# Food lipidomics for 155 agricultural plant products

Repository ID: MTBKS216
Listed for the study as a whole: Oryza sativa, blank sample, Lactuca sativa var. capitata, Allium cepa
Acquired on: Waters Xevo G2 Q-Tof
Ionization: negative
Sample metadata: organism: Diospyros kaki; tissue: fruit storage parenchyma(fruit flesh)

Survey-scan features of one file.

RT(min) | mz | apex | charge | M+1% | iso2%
11.04 | 137.009 | 2.4e2 | - | - | -
11.04 | 221.843 | 2.8e2 | - | - | -
11.04 | 189.858 | 2.4e2 | - | - | -
11.05 | 125.035 | 1.2e2 | - | - | -
11.05 | 182.840 | 2.5e2 | - | - | -
11.05 | 187.938 | 2.1e2 | - | - | -
11.05 | 430.631 | 1.2e2 | - | - | -
11.05 | 123.054 | 1.2e2 | - | - | -
11.06 | 162.837 | 1.9e2 | - | - | -
11.06 | 485.274 | 1.3e2 | - | - | -
11.06 | 112.987 | 9.9e1 | - | - | -
11.06 | 318.721 | 1.7e2 | - | - | -
11.07 | 146.969 | 4.6e2 | - | - | -
11.07 | 136.055 | 2.5e2 | - | - | -
11.07 | 115.002 | 1.6e2 | - | - | -
11.07 | 119.950 | 1.4e2 | - | - | -
11.07 | 322.712 | 4.7e2 | - | - | -
11.07 | 110.040 | 3.8e2 | - | - | -
11.07 | 263.889 | 2.4e2 | - | - | -
11.08 | 299.208 | 3.1e2 | - | - | -
11.08 | 142.883 | 2.8e2 | - | - | -
11.08 | 261.894 | 2.5e2 | - | - | -
11.09 | 257.825 | 1.1e2 | - | - | -
11.09 | 107.026 | 1.9e2 | - | - | -
11.09 | 162.841 | 1.3e2 | - | - | -
11.09 | 200.856 | 1.2e2 | - | - | -
11.09 | 146.965 | 3.4e2 | - | - | -
11.10 | 130.042 | 3.6e2 | - | - | -
11.11 | 195.812 | 2.4e2 | - | - | -
11.11 | 144.883 | 4.6e2 | - | - | -
11.11 | 138.020 | 9.6e1 | - | - | -
11.12 | 156.893 | 1.1e2 | - | - | -
11.13 | 109.038 | 3.3e2 | - | - | -
11.13 | 187.942 | 1.5e2 | - | - | -
11.14 | 255.823 | 3.0e2 | - | - | -
11.14 | 150.064 | 2.9e2 | - | - | -
11.14 | 134.894 | 1.2e2 | - | - | -
11.14 | 485.275 | 9.5e1 | - | - | -
11.14 | 146.967 | 4.3e2 | - | - | -
11.14 | 197.806 | 3.8e2 | - | - | -
11.14 | 121.037 | 2.0e2 | - | - | -
11.14 | 201.955 | 1.3e2 | - | - | -
11.14 | 320.720 | 3.0e2 | - | - | -
11.14 | 344.180 | 1.2e2 | - | - | -
11.15 | 123.056 | 1.6e2 | - | - | -
11.15 | 322.716 | 3.0e2 | - | - | -
11.17 | 148.051 | 1.7e2 | - | - | -
11.17 | 107.025 | 1.7e2 | - | - | -
11.18 | 162.890 | 1.6e2 | - | - | -
11.18 | 125.035 | 1.4e2 | - | - | -
11.19 | 219.846 | 4.1e2 | - | - | -
11.19 | 113.000 | 1.8e2 | - | - | -
11.19 | 187.947 | 1.6e2 | - | - | -
11.20 | 106.040 | 2.1e2 | - | - | -
11.20 | 159.976 | 1.4e2 | - | - | -
11.20 | 110.021 | 9.5e1 | - | - | -
11.20 | 146.968 | 2.8e2 | - | - | -
11.21 | 669.445 | 1.1e2 | - | - | -
11.22 | 195.812 | 2.3e2 | - | - | -
11.22 | 182.840 | 1.2e2 | - | - | -
11.22 | 148.055 | 3.3e2 | - | - | -
11.22 | 150.066 | 3.3e2 | - | - | -
11.22 | 144.884 | 3.0e2 | - | - | -
11.22 | 130.042 | 1.4e2 | - | - | -
11.22 | 136.055 | 1.3e2 | - | - | -
11.22 | 299.206 | 3.2e2 | - | - | -
11.22 | 243.951 | 2.0e2 | - | - | -
11.23 | 319.227 | 2.0e2 | - | - | -
11.23 | 324.709 | 1.6e2 | - | - | -
11.24 | 136.040 | 2.4e2 | - | - | -
11.24 | 139.010 | 2.3e2 | - | - | -
11.24 | 134.895 | 1.2e2 | - | - | -
11.25 | 146.968 | 3.1e2 | - | - | -
11.25 | 142.883 | 2.5e2 | - | - | -
11.25 | 318.717 | 1.9e2 | - | - | -
11.25 | 199.808 | 1.5e2 | - | - | -
11.25 | 187.942 | 2.8e2 | - | - | -
11.25 | 243.899 | 2.2e2 | - | - | -
11.25 | 492.106 | 1.0e2 | - | - | -
11.26 | 144.879 | 2.8e2 | - | - | -
11.26 | 219.848 | 2.1e2 | - | - | -
11.26 | 261.887 | 2.1e2 | - | - | -
11.26 | 119.947 | 1.4e2 | - | - | -
11.27 | 122.036 | 2.5e2 | - | - | -
11.27 | 299.200 | 4.1e2 | - | - | -
11.27 | 485.288 | 1.0e2 | - | - | -
11.28 | 199.804 | 1.9e2 | - | - | -
11.28 | 106.039 | 1.6e2 | - | - | -
11.28 | 136.052 | 2.3e2 | - | - | -
11.29 | 669.448 | 2.1e2 | - | - | -
11.29 | 319.219 | 1.5e2 | - | - | -
11.29 | 320.714 | 3.5e2 | - | - | -
11.29 | 324.714 | 2.5e2 | - | - | -
11.29 | 130.991 | 1.2e2 | - | - | -
11.30 | 219.844 | 3.8e2 | - | - | -
11.32 | 344.188 | 3.3e2 | - | - | -
11.32 | 221.851 | 9.8e1 | - | - | -
11.32 | 121.043 | 2.5e2 | - | - | -
11.32 | 318.715 | 1.5e2 | - | - | -
11.32 | 263.890 | 1.2e2 | - | - | -
11.32 | 669.435 | 2.3e2 | - | - | -
11.32 | 124.051 | 1.8e2 | - | - | -
11.33 | 322.716 | 4.1e2 | - | - | -
11.33 | 123.054 | 2.1e2 | - | - | -
11.33 | 139.011 | 1.4e2 | - | - | -
11.34 | 300.202 | 2.1e2 | - | - | -
11.34 | 142.880 | 1.9e2 | - | - | -
11.34 | 182.836 | 3.2e2 | - | - | -
11.35 | 261.892 | 1.7e2 | - | - | -
11.35 | 119.947 | 1.5e2 | - | - | -
11.36 | 195.810 | 2.5e2 | - | - | -
11.36 | 158.893 | 1.0e2 | - | - | -
11.36 | 139.007 | 1.4e2 | - | - | -
11.36 | 187.947 | 1.3e2 | - | - | -
11.37 | 133.013 | 2.4e2 | - | - | -
11.37 | 199.807 | 1.7e2 | - | - | -
11.37 | 245.891 | 1.4e2 | - | - | -
11.37 | 119.024 | 1.4e2 | - | - | -
11.38 | 197.806 | 4.4e2 | - | - | -
11.38 | 219.847 | 4.2e2 | - | - | -
11.38 | 691.419 | 3.4e2 | - | - | -
11.38 | 136.048 | 1.2e2 | - | - | -
11.38 | 492.106 | 1.0e2 | - | - | -
11.39 | 101.934 | 1.3e2 | - | - | -
11.39 | 106.038 | 4.5e2 | - | - | -
11.39 | 204.934 | 2.0e2 | - | - | -
11.39 | 134.035 | 9.8e1 | - | - | -
11.40 | 221.839 | 3.5e2 | - | - | -
11.40 | 134.895 | 1.5e2 | - | - | -
11.40 | 179.863 | 1.2e2 | - | - | -
11.40 | 122.037 | 1.2e2 | - | - | -
11.41 | 263.894 | 1.1e2 | - | - | -
11.41 | 187.939 | 3.2e2 | - | - | -
11.42 | 261.889 | 3.0e2 | - | - | -
11.42 | 243.955 | 1.6e2 | - | - | -
11.43 | 219.845 | 2.6e2 | - | - | -
11.43 | 297.871 | 2.1e2 | - | - | -
11.43 | 182.839 | 2.5e2 | - | - | -
11.44 | 130.042 | 3.5e2 | - | - | -
11.44 | 101.931 | 1.9e2 | - | - | -
11.45 | 133.013 | 2.2e2 | - | - | -
11.45 | 101.934 | 1.9e2 | - | - | -
11.45 | 180.861 | 2.0e2 | - | - | -
11.45 | 142.884 | 2.9e2 | - | - | -
11.46 | 144.881 | 3.9e2 | - | - | -
11.46 | 102.934 | 1.8e2 | - | - | -
11.47 | 201.957 | 1.5e2 | - | - | -
11.48 | 197.808 | 3.1e2 | - | - | -
11.48 | 130.040 | 1.3e2 | - | - | -
11.48 | 162.842 | 9.7e1 | - | - | -
11.48 | 182.837 | 4.3e2 | - | - | -
11.49 | 231.943 | 1.0e2 | - | - | -
11.49 | 133.040 | 1.4e2 | - | - | -
11.50 | 142.883 | 2.6e2 | - | - | -
11.50 | 216.879 | 1.4e2 | - | - | -
11.50 | 130.992 | 1.4e2 | - | - | -
11.51 | 107.024 | 2.2e2 | - | - | -
11.51 | 159.976 | 1.6e2 | - | - | -
11.51 | 320.720 | 4.6e2 | - | - | -
11.52 | 146.964 | 3.4e2 | - | - | -
11.53 | 231.932 | 2.1e2 | - | - | -
11.53 | 669.446 | 1.6e2 | - | - | -
11.54 | 219.846 | 3.5e2 | - | - | -
11.54 | 101.933 | 1.2e2 | - | - | -
11.54 | 136.051 | 1.2e2 | - | - | -
11.54 | 485.286 | 1.2e2 | - | - | -
11.55 | 119.945 | 9.5e1 | - | - | -
11.56 | 146.967 | 4.2e2 | - | - | -
11.56 | 197.809 | 3.0e2 | - | - | -
11.58 | 357.884 | 1.2e2 | - | - | -
11.58 | 121.039 | 1.1e2 | - | - | -
11.58 | 377.271 | 1.4e2 | - | - | -
11.59 | 133.015 | 2.1e2 | - | - | -
11.59 | 324.717 | 1.8e2 | - | - | -
11.59 | 144.884 | 2.2e2 | - | - | -
11.59 | 134.895 | 1.6e2 | - | - | -
11.60 | 322.715 | 3.9e2 | - | - | -
11.60 | 243.905 | 2.7e2 | - | - | -
11.60 | 485.289 | 1.7e2 | - | - | -
11.60 | 318.724 | 1.2e2 | - | - | -
11.60 | 137.037 | 1.4e2 | - | - | -
11.61 | 195.812 | 2.4e2 | - | - | -
11.61 | 146.885 | 1.3e2 | - | - | -
11.62 | 299.206 | 4.1e2 | - | - | -
11.62 | 320.720 | 3.9e2 | - | - | -
11.62 | 134.034 | 2.0e2 | - | - | -
11.63 | 221.845 | 3.1e2 | - | - | -
11.63 | 144.880 | 3.0e2 | - | - | -
11.63 | 185.906 | 1.5e2 | - | - | -
11.63 | 136.050 | 1.5e2 | - | - | -
11.63 | 324.709 | 2.1e2 | - | - | -
11.63 | 261.891 | 1.6e2 | - | - | -
11.64 | 146.964 | 4.7e2 | - | - | -
11.64 | 130.044 | 1.0e2 | - | - | -
11.65 | 221.840 | 2.5e2 | - | - | -
11.65 | 189.860 | 1.4e2 | - | - | -
11.65 | 321.900 | 1.2e2 | - | - | -
11.65 | 219.846 | 4.0e2 | - | - | -
11.65 | 134.034 | 1.3e2 | - | - | -
11.67 | 127.052 | 2.2e2 | - | - | -
11.68 | 197.807 | 3.0e2 | - | - | -
11.68 | 142.881 | 2.9e2 | - | - | -
11.68 | 671.466 | 1.5e2 | - | - | -
11.68 | 142.886 | 3.8e2 | - | - | -
11.68 | 324.708 | 2.9e2 | - | - | -
11.68 | 119.949 | 1.4e2 | - | - | -
11.70 | 240.866 | 1.4e2 | - | - | -
11.70 | 195.810 | 2.1e2 | - | - | -
11.70 | 144.880 | 3.9e2 | - | - | -
11.70 | 695.461 | 2.2e2 | - | - | -
11.70 | 257.820 | 1.9e2 | - | - | -
11.70 | 182.838 | 1.5e2 | - | - | -
11.70 | 318.717 | 1.5e2 | - | - | -
11.71 | 146.877 | 2.6e2 | - | - | -
11.71 | 124.051 | 1.2e2 | - | - | -
11.71 | 197.812 | 1.7e2 | - | - | -
11.71 | 669.446 | 1.1e2 | - | - | -
11.73 | 322.713 | 4.6e2 | - | - | -
11.74 | 136.053 | 3.6e2 | - | - | -
11.74 | 101.934 | 2.4e2 | - | - | -
11.74 | 430.621 | 2.0e2 | - | - | -
11.75 | 119.947 | 2.3e2 | - | - | -
11.75 | 696.467 | 1.4e2 | - | - | -
11.76 | 142.884 | 2.4e2 | - | - | -
11.76 | 182.842 | 1.9e2 | - | - | -
11.77 | 494.103 | 9.8e1 | - | - | -
11.77 | 197.802 | 3.6e2 | - | - | -
11.77 | 144.875 | 3.4e2 | - | - | -
11.77 | 219.846 | 4.4e2 | - | - | -
11.77 | 136.050 | 1.9e2 | - | - | -
11.77 | 319.223 | 1.8e2 | - | - | -
11.78 | 221.841 | 1.7e2 | - | - | -
11.78 | 116.928 | 1.4e2 | - | - | -
11.78 | 182.838 | 9.6e1 | - | - | -
11.79 | 243.903 | 1.0e2 | - | - | -
11.79 | 255.823 | 2.4e2 | - | - | -
11.79 | 231.926 | 1.8e2 | - | - | -
11.79 | 221.848 | 1.8e2 | - | - | -
11.80 | 195.814 | 3.2e2 | - | - | -
11.80 | 137.011 | 2.4e2 | - | - | -
11.80 | 159.974 | 1.4e2 | - | - | -
11.80 | 492.109 | 1.9e2 | - | - | -
11.80 | 318.723 | 1.6e2 | - | - | -
11.80 | 123.060 | 1.1e2 | - | - | -
11.81 | 197.806 | 2.7e2 | - | - | -
11.81 | 231.934 | 1.7e2 | - | - | -
11.81 | 324.711 | 1.8e2 | - | - | -
11.82 | 133.011 | 2.5e2 | - | - | -
11.84 | 159.976 | 3.3e2 | - | - | -
11.84 | 137.028 | 3.9e2 | - | - | -
11.84 | 144.055 | 1.9e2 | - | - | -
11.84 | 255.824 | 2.6e2 | - | - | -
11.84 | 219.847 | 2.1e2 | - | - | -
11.84 | 148.051 | 1.3e2 | - | - | -
11.85 | 300.200 | 2.0e2 | - | - | -
11.85 | 134.894 | 1.3e2 | - | - | -
11.86 | 119.945 | 1.3e2 | - | - | -
11.86 | 162.839 | 1.0e2 | - | - | -
11.89 | 669.442 | 2.7e2 | - | - | -
11.89 | 182.834 | 2.4e2 | - | - | -
11.89 | 263.890 | 1.8e2 | - | - | -
11.89 | 255.820 | 1.5e2 | - | - | -
11.89 | 125.034 | 1.9e2 | - | - | -
11.89 | 133.016 | 1.3e2 | - | - | -
11.90 | 189.859 | 9.5e1 | - | - | -
11.90 | 124.050 | 2.1e2 | - | - | -
11.91 | 195.811 | 2.9e2 | - | - | -
11.91 | 142.883 | 2.2e2 | - | - | -
11.91 | 180.859 | 1.4e2 | - | - | -
11.91 | 199.804 | 2.4e2 | - | - | -
11.91 | 669.440 | 1.3e2 | - | - | -
11.92 | 106.043 | 1.6e2 | - | - | -
11.94 | 144.883 | 3.5e2 | - | - | -
11.95 | 159.982 | 2.2e2 | - | - | -
11.95 | 243.959 | 1.3e2 | - | - | -
11.96 | 134.895 | 1.0e2 | - | - | -
11.96 | 231.929 | 1.0e2 | - | - | -
11.96 | 219.843 | 3.3e2 | - | - | -
11.96 | 182.838 | 1.7e2 | - | - | -
11.97 | 109.037 | 3.2e2 | - | - | -
11.97 | 219.846 | 2.8e2 | - | - | -
11.97 | 133.019 | 1.8e2 | - | - | -
11.97 | 265.152 | 1.7e2 | - | - | -
11.97 | 162.894 | 1.5e2 | - | - | -
11.97 | 106.039 | 1.4e2 | - | - | -
11.98 | 125.036 | 1.1e2 | - | - | -
11.98 | 162.840 | 1.0e2 | - | - | -
11.98 | 110.037 | 9.6e1 | - | - | -
11.99 | 142.883 | 3.5e2 | - | - | -
11.99 | 299.199 | 3.1e2 | - | - | -
11.99 | 199.803 | 1.6e2 | - | - | -
11.99 | 494.110 | 1.4e2 | - | - | -
11.99 | 344.188 | 1.1e2 | - | - | -
11.99 | 164.895 | 9.9e1 | - | - | -
11.99 | 318.722 | 1.9e2 | - | - | -
12.00 | 136.053 | 1.4e2 | - | - | -
12.00 | 245.944 | 1.0e2 | - | - | -
12.01 | 320.719 | 3.2e2 | - | - | -
12.02 | 195.811 | 2.6e2 | - | - | -
12.02 | 221.843 | 2.5e2 | - | - | -
12.02 | 377.272 | 2.0e2 | - | - | -
12.02 | 134.041 | 1.3e2 | - | - | -
12.02 | 144.883 | 2.4e2 | - | - | -
12.02 | 150.064 | 1.2e2 | - | - | -
12.02 | 121.041 | 4.8e2 | - | - | -
12.02 | 243.902 | 2.6e2 | - | - | -
12.02 | 116.928 | 1.7e2 | - | - | -
12.02 | 134.896 | 1.2e2 | - | - | -
12.03 | 142.888 | 3.5e2 | - | - | -
12.03 | 669.447 | 1.4e2 | - | - | -
12.03 | 263.891 | 9.7e1 | - | - | -
12.03 | 219.846 | 3.4e2 | - | - | -
12.03 | 299.204 | 3.3e2 | - | - | -
12.03 | 129.020 | 1.0e2 | - | - | -
12.04 | 124.053 | 2.4e2 | - | - | -
12.04 | 110.040 | 1.8e2 | - | - | -
12.04 | 300.208 | 1.6e2 | - | - | -
12.05 | 324.710 | 2.0e2 | - | - | -
12.05 | 299.197 | 4.6e2 | - | - | -
12.05 | 324.718 | 1.8e2 | - | - | -
12.05 | 137.028 | 1.8e2 | - | - | -
12.06 | 320.713 | 3.6e2 | - | - | -
12.06 | 107.025 | 1.2e2 | - | - | -
12.06 | 322.717 | 3.8e2 | - | - | -
12.06 | 182.842 | 1.3e2 | - | - | -
12.07 | 139.005 | 1.6e2 | - | - | -
12.07 | 671.464 | 1.6e2 | - | - | -
12.07 | 263.889 | 1.6e2 | - | - | -
12.07 | 106.039 | 2.0e2 | - | - | -
12.07 | 159.985 | 1.2e2 | - | - | -
12.08 | 195.814 | 2.8e2 | - | - | -
12.08 | 127.050 | 2.0e2 | - | - | -
12.08 | 319.227 | 1.2e2 | - | - | -
12.09 | 148.052 | 1.9e2 | - | - | -
12.09 | 255.823 | 1.2e2 | - | - | -
12.09 | 123.061 | 1.2e2 | - | - | -
12.10 | 134.896 | 2.5e2 | - | - | -
12.10 | 187.943 | 2.2e2 | - | - | -
12.10 | 257.819 | 2.9e2 | - | - | -
12.10 | 669.459 | 1.4e2 | - | - | -
12.11 | 195.810 | 2.6e2 | - | - | -
12.11 | 136.050 | 2.1e2 | - | - | -
12.11 | 320.718 | 4.0e2 | - | - | -
12.12 | 485.286 | 2.1e2 | - | - | -
12.12 | 197.808 | 4.2e2 | - | - | -
12.12 | 318.720 | 3.7e2 | - | - | -
12.12 | 144.878 | 3.2e2 | - | - | -
12.12 | 121.033 | 2.6e2 | - | - | -
12.12 | 136.894 | 1.2e2 | - | - | -
12.13 | 286.756 | 1.5e2 | - | - | -
12.13 | 299.196 | 3.6e2 | - | - | -
12.13 | 261.893 | 3.0e2 | - | - | -
12.13 | 110.029 | 2.0e2 | - | - | -
12.13 | 160.841 | 1.7e2 | - | - | -
12.13 | 123.053 | 1.7e2 | - | - | -
12.14 | 101.934 | 4.4e2 | - | - | -
12.14 | 142.884 | 4.2e2 | - | - | -
12.15 | 142.879 | 1.6e2 | - | - | -
12.15 | 243.956 | 1.3e2 | - | - | -
12.16 | 146.962 | 3.7e2 | - | - | -
12.17 | 161.889 | 1.1e2 | - | - | -
12.17 | 255.824 | 1.4e2 | - | - | -
12.18 | 243.901 | 2.8e2 | - | - | -
12.18 | 195.809 | 2.9e2 | - | - | -
12.19 | 320.722 | 4.5e2 | - | - | -
12.19 | 123.056 | 2.4e2 | - | - | -
12.19 | 139.010 | 2.3e2 | - | - | -
12.19 | 144.879 | 2.6e2 | - | - | -
12.19 | 110.043 | 9.9e1 | - | - | -
12.20 | 197.807 | 4.1e2 | - | - | -
12.20 | 146.879 | 1.2e2 | - | - | -
12.20 | 181.938 | 9.7e1 | - | - | -
12.20 | 182.839 | 1.6e2 | - | - | -
12.20 | 148.050 | 1.6e2 | - | - | -
12.20 | 162.836 | 1.0e2 | - | - | -
12.20 | 159.979 | 1.4e2 | - | - | -
12.21 | 195.806 | 3.6e2 | - | - | -
12.21 | 219.848 | 3.6e2 | - | - | -
12.22 | 199.804 | 1.7e2 | - | - | -
12.22 | 201.957 | 1.6e2 | - | - | -
12.22 | 142.877 | 3.0e2 | - | - | -
12.22 | 182.835 | 2.1e2 | - | - | -
12.23 | 318.719 | 3.1e2 | - | - | -
12.23 | 243.953 | 1.9e2 | - | - | -
12.23 | 110.035 | 1.1e2 | - | - | -
12.24 | 134.897 | 1.7e2 | - | - | -
12.24 | 137.005 | 1.2e2 | - | - | -
12.25 | 195.813 | 4.5e2 | - | - | -
12.25 | 219.844 | 3.7e2 | - | - | -
12.25 | 127.048 | 1.9e2 | - | - | -
12.25 | 134.893 | 1.7e2 | - | - | -
12.25 | 299.195 | 3.8e2 | - | - | -
12.25 | 106.044 | 2.3e2 | - | - | -
12.25 | 162.842 | 1.8e2 | - | - | -
12.25 | 119.947 | 1.0e2 | - | - | -
12.26 | 324.709 | 2.3e2 | - | - | -
12.26 | 182.842 | 1.8e2 | - | - | -
12.26 | 144.883 | 2.9e2 | - | - | -
12.26 | 146.967 | 2.7e2 | - | - | -
12.26 | 123.054 | 2.4e2 | - | - | -
